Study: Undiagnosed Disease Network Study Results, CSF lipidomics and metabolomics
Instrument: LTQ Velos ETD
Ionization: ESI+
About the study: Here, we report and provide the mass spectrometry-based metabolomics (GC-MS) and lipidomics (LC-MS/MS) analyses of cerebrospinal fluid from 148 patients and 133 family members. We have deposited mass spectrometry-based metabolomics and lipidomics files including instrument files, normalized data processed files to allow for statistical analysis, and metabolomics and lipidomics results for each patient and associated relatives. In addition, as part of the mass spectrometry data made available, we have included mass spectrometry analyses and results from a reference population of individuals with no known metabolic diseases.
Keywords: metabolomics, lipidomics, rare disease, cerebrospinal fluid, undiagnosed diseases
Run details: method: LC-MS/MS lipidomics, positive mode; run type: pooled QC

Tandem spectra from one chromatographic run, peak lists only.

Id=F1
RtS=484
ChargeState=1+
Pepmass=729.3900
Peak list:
670.3444 = 1000
671.3306 = 170
669.3847 = 168

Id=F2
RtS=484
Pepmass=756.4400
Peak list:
669.3338 = 1000
613.2704 = 461
369.1831 = 168
756.4416 = 137
670.3383 = 67
557.2035 = 43
469.0876 = 37

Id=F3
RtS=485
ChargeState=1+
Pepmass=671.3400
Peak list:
614.2738 = 1000
370.1866 = 978
615.2762 = 784
369.1835 = 652
558.2112 = 590
671.3392 = 419
559.2136 = 360
371.1894 = 354
181.0264 = 279
313.1208 = 270
314.1241 = 249
557.2073 = 167
613.2700 = 122
283.1099 = 110
284.1131 = 96
245.0942 = 84
315.1264 = 72
182.0299 = 60
246.0977 = 53
189.0316 = 46
502.1495 = 40
227.0473 = 33
340.1764 = 33
384.2022 = 32

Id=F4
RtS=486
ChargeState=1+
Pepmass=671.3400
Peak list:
614.4038 = 1000
615.2162 = 333
613.6912 = 218
558.3047 = 55
370.2229 = 52
369.2417 = 40

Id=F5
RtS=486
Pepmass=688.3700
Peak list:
184.0732 = 1000
403.2146 = 280
290.2055 = 230
161.9500 = 207
225.2757 = 194
207.0081 = 185
507.3672 = 185
152.1184 = 172

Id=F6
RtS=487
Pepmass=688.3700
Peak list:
671.3971 = 1000
670.5581 = 82

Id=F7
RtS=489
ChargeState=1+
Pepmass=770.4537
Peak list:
669.4056 = 1000
552.1556 = 37
671.4818 = 36
670.4173 = 36
752.5502 = 32

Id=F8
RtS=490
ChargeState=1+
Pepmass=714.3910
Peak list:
669.3338 = 1000
613.2706 = 984
369.1837 = 515
557.2076 = 287
313.1209 = 100
283.1103 = 38
181.0265 = 38

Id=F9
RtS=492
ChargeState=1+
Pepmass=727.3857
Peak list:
669.3336 = 1000
613.2716 = 741
369.1837 = 306
557.2036 = 178
485.8183 = 61
350.7919 = 53
468.9749 = 51
461.9070 = 45
130.9191 = 41
346.4122 = 39
116.1126 = 38

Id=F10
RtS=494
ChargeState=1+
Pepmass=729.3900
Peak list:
670.3477 = 1000
671.3805 = 523
669.3859 = 145

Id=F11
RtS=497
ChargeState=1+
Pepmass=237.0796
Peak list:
219.1425 = 1000
179.1995 = 175
104.0776 = 148
191.1501 = 128
123.0976 = 66
137.0591 = 58
220.1888 = 55
195.1780 = 51
181.0632 = 50
138.1057 = 48
201.2036 = 46
209.1662 = 45
113.1273 = 45
163.0942 = 44
105.1109 = 35
205.1404 = 31
139.0551 = 31

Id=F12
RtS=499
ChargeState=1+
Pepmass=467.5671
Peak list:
167.0843 = 1000
449.5059 = 417
121.0545 = 218
120.0131 = 185
168.0812 = 42
